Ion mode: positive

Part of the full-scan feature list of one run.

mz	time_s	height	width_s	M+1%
612.808	253	2.6e4	3	-
606.378	253	2.3e4	2	-
605.957	253	2.1e4	2	-
605.670	253	2.0e4	2	-
599.670	253	2.0e4	2	-
612.109	253	1.9e4	2	-
606.948	253	1.8e4	2	-
704.437	253	1.7e4	2	95
840.924	253	1.7e4	2	78
703.607	253	1.6e4	2	91
607.087	253	1.5e4	2	-
606.239	253	1.4e4	2	-
607.232	253	1.4e4	2	-
849.726	253	1.4e4	2	68
710.949	253	1.3e4	2	117
606.106	253	1.2e4	2	-
719.278	253	1.2e4	2	-
712.107	253	1.1e4	2	-
613.662	253	1.1e4	1	-
704.115	253	1.0e4	2	-
841.523	253	9.4e3	2	-
850.516	253	9.0e3	2	-
615.960	253	8.8e3	2	-
712.275	253	8.0e3	2	-
618.679	253	7.9e3	2	-
611.815	253	7.9e3	2	-
612.668	253	2.5e4	3	-
611.961	253	2.0e4	2	-
618.963	253	1.8e4	2	-
711.120	253	1.8e4	2	-
619.100	253	1.5e4	3	-
624.686	253	1.3e4	2	-
613.236	253	1.2e4	2	-
619.246	253	1.2e4	2	-
619.668	253	1.2e4	2	-
624.826	253	1.2e4	2	-
612.534	253	1.2e4	2	-
619.808	253	1.1e4	2	-
719.112	253	1.1e4	2	-
625.248	253	1.1e4	2	-
613.094	253	1.0e4	2	-
718.283	253	9.8e3	2	101
858.534	253	9.4e3	2	-
625.955	253	8.6e3	2	-
697.596	253	8.1e3	2	142
859.324	253	7.6e3	2	-
471.184	253	7.5e3	2	-
859.731	253	7.3e3	2	-
850.329	253	6.5e3	1	-
711.444	253	5.6e3	1	-
718.446	253	1.2e4	2	-
618.393	253	1.2e4	2	-
618.534	253	1.1e4	2	-
631.680	253	1.1e4	2	-
625.536	253	9.8e3	2	-
630.975	253	9.8e3	2	-
625.815	253	8.9e3	2	-
726.617	253	8.3e3	2	-
625.113	253	7.9e3	2	-
726.781	253	7.7e3	2	-
725.788	253	7.6e3	2	-
631.971	253	7.2e3	2	-
626.100	253	7.1e3	2	-
725.957	253	7.1e3	2	-
868.336	253	5.6e3	1	-
867.138	253	5.4e3	2	-
740.463	253	5.4e3	2	-
733.293	253	5.3e3	2	107
884.947	253	4.6e3	2	-
631.538	254	8.9e3	2	-
630.829	254	8.5e3	2	-
631.820	254	8.2e3	2	-
733.129	254	7.3e3	2	-
638.111	254	6.0e3	2	-
618.116	254	5.6e3	1	-
637.121	254	5.0e3	2	-
643.551	254	4.9e3	2	-
875.945	254	4.5e3	2	-
740.636	254	4.0e3	2	-
637.826	254	7.2e3	2	-
644.260	254	4.9e3	2	-
741.291	254	4.7e3	2	-
644.397	254	4.4e3	2	-
141.001	254	6.0e3	3	-
307.181	255	6.9e3	3	-
231.907	255	6.5e3	12	-
147.039	255	3.4e3	3	-
760.586	256	4.9e3	5	-
314.137	256	4.8e3	3	-
290.074	256	9.1e3	4	-
187.127	256	4.4e4	3	10
479.141	257	2.2e4	3	17
929.039	257	7.3e3	5	-
929.220	257	6.1e3	5	-
929.399	257	4.2e3	5	-
439.160	257	3.6e3	3	-
786.342	257	3.9e3	3	-
202.217	258	6.9e3	3	-
262.113	259	7.1e3	3	-
245.135	259	4.2e3	3	-
